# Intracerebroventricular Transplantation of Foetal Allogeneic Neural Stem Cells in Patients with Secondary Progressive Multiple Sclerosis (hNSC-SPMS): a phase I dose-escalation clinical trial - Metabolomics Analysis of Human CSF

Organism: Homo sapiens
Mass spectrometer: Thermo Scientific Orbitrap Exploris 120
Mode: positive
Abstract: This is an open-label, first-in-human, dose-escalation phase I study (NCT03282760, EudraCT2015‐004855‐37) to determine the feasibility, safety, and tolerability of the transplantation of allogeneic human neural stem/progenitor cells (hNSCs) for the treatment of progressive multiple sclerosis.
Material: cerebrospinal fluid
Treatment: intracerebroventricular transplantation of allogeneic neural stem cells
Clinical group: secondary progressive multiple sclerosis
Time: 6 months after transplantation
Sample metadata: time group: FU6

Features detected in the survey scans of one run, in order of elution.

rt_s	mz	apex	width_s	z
200	447.0995	2.1e5	2	-
200	174.1277	1.4e5	3	-
200	519.1391	3.6e5	3	-
200	595.1376	2.9e5	3	-
200	537.1496	2.0e5	2	-
200	420.8851	1.6e5	8	-
200	88.1122	1.4e5	1	-
200	906.8271	9.8e4	1	-
200	913.1980	2.8e5	2	1
200	627.1194	1.2e5	1	-
201	80.0495	6.3e5	3	-
201	667.1769	2.8e5	2	1
201	775.1567	2.7e5	1	1
201	912.1974	2.6e5	2	-
201	69.0446	1.5e5	2	-
201	743.1749	1.1e5	1	-
201	261.1310	7.2e4	1	-
201	488.1098	5.8e4	2	-
201	229.1411	4.4e4	1	-
201	877.1597	3.9e4	2	-
201	702.2140	5.8e5	2	-
201	554.1763	5.6e5	3	1
201	703.2145	4.2e5	2	1
201	917.1534	2.4e5	2	-
201	693.1178	1.7e5	2	1
201	121.9663	1.7e5	2	-
201	808.2224	1.5e5	1	1
201	123.9645	1.1e5	2	-
201	653.1240	1.0e5	1	-
201	147.9837	8.0e4	2	-
201	103.9555	8.0e4	2	-
201	688.1618	5.6e4	1	-
201	116.1435	5.6e4	1	-
201	711.1657	4.7e4	2	-
201	745.1541	1.3e5	1	1
201	313.2736	9.9e4	1	-
201	101.0711	7.0e4	2	-
201	853.1334	6.5e4	1	-
201	727.1436	5.3e4	2	-
201	124.0870	4.8e5	1	-
201	83.0605	4.3e5	1	-
201	797.3796	1.6e5	4	1
201	87.0918	1.1e5	2	-
201	719.2058	1.1e5	2	1
201	871.3984	8.8e4	4	-
202	140.0683	2.2e5	3	-
202	67.0416	5.1e4	2	-
202	386.2751	1.1e5	2	2
203	99.0555	7.4e5	3	-
203	113.0711	6.9e5	1	-
203	124.0870	6.2e5	1	-
203	341.3051	5.8e5	2	1
203	83.0605	4.0e5	1	-
203	739.6066	2.1e5	2	1
203	449.2851	9.7e4	2	1
203	248.1475	8.7e4	4	-
203	826.5003	4.6e4	2	1
203	267.2683	4.5e4	2	-
203	565.4293	4.4e4	2	2
203	862.1631	4.1e4	1	1
204	845.1131	3.8e5	1	-
204	846.1138	3.4e5	1	1
204	804.2275	5.9e4	1	-
204	843.1341	4.7e4	3	1
204	373.0806	4.3e4	2	-
204	124.0870	5.3e5	1	-
204	619.0987	4.0e5	2	1
204	87.0918	2.7e5	1	-
204	656.2265	2.1e5	4	1
204	614.1431	2.0e5	2	1
204	128.1184	1.9e5	1	-
204	806.2438	1.9e5	1	1
204	126.1027	1.4e5	2	-
204	805.1495	1.3e5	1	1
204	110.0715	1.2e5	2	-
204	103.9555	7.7e4	1	-
204	153.1135	7.6e4	1	-
204	841.1571	6.8e4	2	1
204	840.1573	6.3e4	2	-
204	82.0527	4.6e4	2	-
204	85.0762	7.6e5	1	-
204	113.0711	4.9e5	1	-
204	83.0605	4.3e5	1	-
204	487.1090	1.8e5	21	-
204	799.1416	1.2e5	1	1
204	101.0711	1.0e5	1	-
204	411.0938	9.9e4	21	1
204	112.0871	8.0e4	4	-
204	100.0759	5.6e4	18	-
204	100.1123	5.2e4	19	-
204	486.1126	3.2e5	23	-
204	145.9855	2.1e5	4	-
204	686.1828	1.8e5	3	1
204	691.1382	1.5e5	3	1
204	701.1381	6.9e4	4	1
204	655.1331	6.7e4	4	1
205	352.8976	1.2e5	9	-
205	649.1246	2.0e5	3	1
205	474.9402	4.4e4	7	-
205	427.2205	3.9e4	14	-
205	723.1647	5.2e4	3	1
205	83.0605	3.1e5	1	-
205	87.0918	1.9e5	1	-
206	703.2144	1.9e5	3	-
206	554.1400	5.3e4	2	1
206	561.1282	5.8e5	21	1
206	705.2117	5.1e4	4	1
206	124.0871	3.6e5	1	-
206	881.2636	1.5e5	6	1
206	626.2161	1.0e5	4	-
206	931.2034	8.4e4	3	1
206	332.2877	4.1e4	3	-
207	582.2075	4.7e4	6	-
207	631.1717	6.4e4	4	1
207	861.1290	4.2e4	5	1
207	880.2633	1.9e5	6	-
207	698.4998	1.0e5	4	1
207	691.3977	1.0e5	3	1
207	627.2164	5.7e4	3	-
207	879.2472	4.6e4	3	-
207	696.4840	4.5e4	2	1
207	670.4684	7.5e5	3	1
207	688.1619	6.1e4	3	-
207	689.1616	4.3e4	4	-
208	124.0870	5.7e5	1	-
208	83.0605	4.7e5	1	-
208	87.0918	2.4e5	1	-
208	693.1174	2.2e5	3	1
208	101.0712	1.2e5	1	-
208	925.1738	6.9e4	5	1
208	883.2610	6.3e4	6	-
208	685.1875	5.6e4	5	-
208	709.1485	5.4e4	2	1
208	653.4416	4.7e4	4	-
208	817.1938	3.9e5	5	1
208	835.1238	3.3e5	3	1
208	745.1544	1.8e5	4	1
208	859.1309	7.9e4	6	1
208	880.1687	7.6e4	5	1
208	179.0927	7.0e4	2	-
208	878.2466	6.0e4	4	-
208	854.1761	5.3e4	3	1
208	789.1178	5.2e4	3	1
208	176.1056	4.9e4	2	-
208	202.1087	4.1e4	6	-
208	727.1437	1.1e5	3	1
209	927.1722	4.8e4	4	-
209	124.0870	3.3e5	5	-
209	788.1629	1.3e5	2	1
209	799.1415	9.5e4	2	1
209	805.1499	7.8e4	2	-
209	806.1502	7.2e4	2	1
209	151.0978	4.4e4	3	-
209	877.1604	1.3e5	3	1
209	229.1410	5.3e4	19	-
210	85.0762	5.5e5	1	-
210	83.0605	2.8e5	2	-
210	87.0918	2.3e5	1	-
210	128.1183	2.0e5	2	-
210	123.0793	1.6e5	4	-
210	126.1027	1.4e5	2	-
210	111.0919	1.2e5	1	-
210	101.0712	1.1e5	1	-
210	940.2307	8.3e4	4	1
210	112.0871	7.4e4	2	-
210	122.0714	5.6e4	4	-
210	95.0606	4.8e4	4	-
210	141.1023	6.3e4	19	-
211	776.2328	8.9e4	5	1
211	783.1877	1.4e5	4	-
211	83.0605	1.9e5	1	-
212	524.1292	8.8e4	3	1
212	647.1664	6.3e4	2	-
212	719.2093	3.9e4	2	1
212	781.1890	3.6e5	4	-
212	529.0847	2.6e5	3	1
212	649.1247	1.0e5	4	1
212	619.1349	5.6e4	2	1
212	498.9015	7.8e5	13	-
212	227.9548	1.8e5	21	-
212	855.2067	9.9e4	5	1
212	363.9298	8.3e4	14	-
212	718.2087	5.2e4	2	-
212	354.8947	4.6e4	10	-
213	228.9557	6.3e4	21	-
213	782.1889	2.6e5	4	-
213	784.1876	5.9e4	3	-
213	727.1437	4.4e4	2	-
213	780.1914	2.5e5	2	-
213	808.2230	4.1e4	2	1
214	294.9390	6.5e5	21	-
214	110.0202	3.7e5	18	-
214	135.0029	1.2e5	17	-
214	767.1362	5.3e5	4	1
214	743.2605	4.8e5	4	1
214	738.3051	1.0e5	4	1
214	105.9537	5.4e4	19	-
214	760.2015	4.5e4	6	1
214	783.1104	4.0e4	4	1
214	624.8477	5.7e4	13	-
